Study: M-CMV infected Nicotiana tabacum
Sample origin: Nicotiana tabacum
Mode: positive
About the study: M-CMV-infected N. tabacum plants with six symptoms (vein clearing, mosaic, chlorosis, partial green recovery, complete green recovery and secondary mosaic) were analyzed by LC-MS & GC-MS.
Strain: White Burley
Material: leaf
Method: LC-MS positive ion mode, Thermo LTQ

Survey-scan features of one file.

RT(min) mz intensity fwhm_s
4.96 733.6 3.4e4 4
4.96 897.6 2.9e4 3
4.96 740.7 2.9e4 3
4.96 791.5 2.6e4 11
4.96 723.1 2.5e4 1
4.96 686.4 2.5e4 3
4.96 451.4 2.3e4 4
4.96 554.5 2.1e4 3
4.96 439.4 2.0e4 5
4.96 722.2 1.8e4 2
4.96 382.3 1.8e4 13
4.96 577.6 1.6e4 5
4.96 760.7 1.5e4 3
4.96 738.1 1.5e4 3
4.96 421.3 1.4e4 8
4.97 275.3 7.7e4 2
4.97 612.3 5.8e4 2
4.97 351.2 5.5e4 4
4.97 617.5 4.9e4 4
4.97 299.3 4.1e4 2
4.97 739.7 3.2e4 2
4.97 589.4 3.1e4 2
4.97 611.6 2.4e4 3
4.97 584.3 2.3e4 4
4.97 762.5 2.3e4 3
4.97 723.7 2.1e4 9
4.97 735.4 2.0e4 2
4.97 647.6 2.0e4 7
4.97 556.6 1.5e4 3
4.97 270.3 1.5e4 5
4.97 320.4 1.4e4 7
4.97 766.2 1.4e4 5
4.97 448.6 1.4e4 2
4.97 263.3 1.3e4 9
4.97 599.5 4.4e4 5
4.97 367.5 3.9e4 3
4.97 593.5 3.0e4 4
4.97 588.3 2.9e4 6
4.97 691.6 2.4e4 3
4.97 645.5 2.3e4 4
4.97 489.5 2.0e4 6
4.97 524.3 1.9e4 7
4.97 547.6 1.8e4 6
4.97 713.7 1.7e4 3
4.97 248.2 1.6e4 3
4.97 623.4 1.4e4 3
4.98 390.4 5.1e4 2
4.98 905.8 3.6e4 3
4.98 585.4 2.1e4 3
4.98 401.3 1.4e4 4
4.99 309.3 4.2e4 6
4.99 158.2 3.3e4 3
4.99 880.2 3.1e4 4
4.99 904.7 1.6e4 9
5.00 300.3 5.2e4 7
5.00 258.3 4.8e4 2
5.00 235.1 3.8e4 4
5.00 569.5 2.8e4 3
5.00 600.6 2.3e4 8
5.00 160.2 2.0e4 30
5.00 564.2 1.9e4 5
5.00 879.5 1.9e4 4
5.00 364.3 1.7e4 9
5.00 928.0 1.4e4 3
5.00 183.1 7.8e4 2
5.00 312.0 5.0e4 3
5.00 784.7 2.5e4 3
5.00 785.7 2.2e4 4
5.00 857.7 2.1e4 2
5.00 818.7 2.1e4 9
5.00 501.4 2.0e4 7
5.00 819.5 1.9e4 9
5.00 539.6 1.4e4 2
5.01 525.5 4.6e4 3
5.01 347.3 4.1e4 4
5.01 322.2 2.8e4 8
5.01 520.1 2.7e4 5
5.01 519.5 1.9e4 11
5.01 412.4 1.8e4 5
5.01 468.2 1.6e4 4
5.01 387.2 1.6e4 5
5.01 485.3 1.5e4 9
5.01 721.3 1.4e4 5
5.02 574.5 1.6e4 4
5.02 368.3 7.6e4 3
5.02 271.3 5.5e4 2
5.02 266.2 4.8e4 2
5.02 851.9 2.8e4 2
5.02 995.8 2.4e4 4
5.02 815.7 2.3e4 4
5.02 399.4 1.6e4 6
5.02 536.5 1.5e4 6
5.02 661.5 1.5e4 4
5.02 290.3 1.4e4 8
5.03 244.1 8.0e4 2
5.03 287.2 7.8e4 7
5.03 879.8 2.5e4 4
5.03 974.7 2.5e4 3
5.03 880.6 2.4e4 8
5.03 193.0 2.3e4 2
5.03 122.1 2.2e4 13
5.03 571.7 1.8e4 4
5.03 598.6 1.7e4 3
5.03 786.6 1.6e4 4
5.03 978.7 1.6e4 4
5.03 957.8 1.4e4 3
5.03 799.6 1.4e4 4
5.04 355.4 5.0e4 4
5.04 251.3 3.6e4 2
5.04 929.8 2.8e4 2
5.04 232.1 2.7e4 3
5.04 684.1 2.4e4 3
5.04 425.4 2.2e4 4
5.04 663.8 2.0e4 2
5.04 139.1 1.9e4 9
5.04 666.8 1.7e4 6
5.04 721.8 1.5e4 2
5.04 669.5 1.5e4 10
5.04 759.5 1.4e4 5
5.05 327.4 6.2e4 2
5.05 389.4 3.1e4 2
5.05 314.3 2.4e4 4
5.05 903.8 2.2e4 9
5.05 336.4 2.0e4 5
5.05 665.3 2.0e4 9
5.05 594.5 1.9e4 2
5.05 737.5 1.9e4 2
5.05 527.6 1.7e4 11
5.05 642.8 1.6e4 6
5.05 601.5 1.6e4 7
5.05 734.1 1.6e4 5
5.05 447.5 1.6e4 2
5.05 461.8 1.5e4 3
5.05 668.7 1.5e4 3
5.05 551.6 1.4e4 6
5.05 477.4 1.4e4 7
5.05 500.3 1.4e4 4
5.05 329.3 6.4e4 3
5.05 349.4 6.1e4 2
5.05 846.5 2.7e4 4
5.05 448.4 2.1e4 4
5.05 401.4 2.0e4 4
5.05 844.6 1.8e4 4
5.05 770.6 1.7e4 9
5.05 679.5 1.7e4 3
5.05 219.1 1.7e4 8
5.05 670.6 1.5e4 4
5.05 455.3 1.5e4 9
5.05 797.9 1.4e4 3
5.05 689.5 1.4e4 6
5.06 643.5 7.5e4 2
5.06 812.7 6.8e4 2
5.06 990.9 4.9e4 3
5.06 285.5 4.4e4 2
5.06 298.4 3.6e4 3
5.06 431.5 3.6e4 2
5.06 846.7 3.4e4 3
5.06 400.1 2.9e4 3
5.06 437.4 2.9e4 3
5.06 792.8 2.7e4 4
5.06 996.3 2.7e4 3
5.06 418.6 2.5e4 2
5.06 878.4 1.9e4 5
5.07 257.2 5.6e4 2
5.07 321.3 5.6e4 2
5.07 432.2 4.1e4 3
5.07 480.5 3.2e4 2
5.07 324.3 2.8e4 4
5.07 360.3 2.7e4 11
5.07 433.1 2.6e4 2
5.07 323.3 2.5e4 4
5.07 307.3 2.0e4 3
5.07 620.6 1.9e4 3
5.07 547.4 1.6e4 8
5.07 912.6 1.6e4 6
5.07 755.6 1.5e4 4
5.07 297.3 4.9e4 2
5.07 282.2 2.6e4 1
5.07 902.0 2.0e4 8
5.07 849.4 2.0e4 5
5.07 904.3 1.9e4 6
5.07 739.4 1.6e4 8
5.07 636.4 1.5e4 5
5.07 573.5 1.4e4 3
5.07 459.4 1.4e4 5
5.07 707.8 1.4e4 9
5.07 443.5 1.4e4 2
5.07 769.7 1.4e4 11
5.08 312.2 6.9e4 2
5.08 603.4 6.6e4 2
5.08 598.3 6.5e4 2
5.08 840.7 4.3e4 2
5.08 213.2 4.3e4 2
5.08 230.1 4.1e4 2
5.08 402.3 4.0e4 4
5.08 397.2 3.8e4 2
5.08 396.4 1.9e4 6
5.08 840.1 1.7e4 4
5.08 214.2 1.5e4 3
5.08 452.4 1.4e4 2
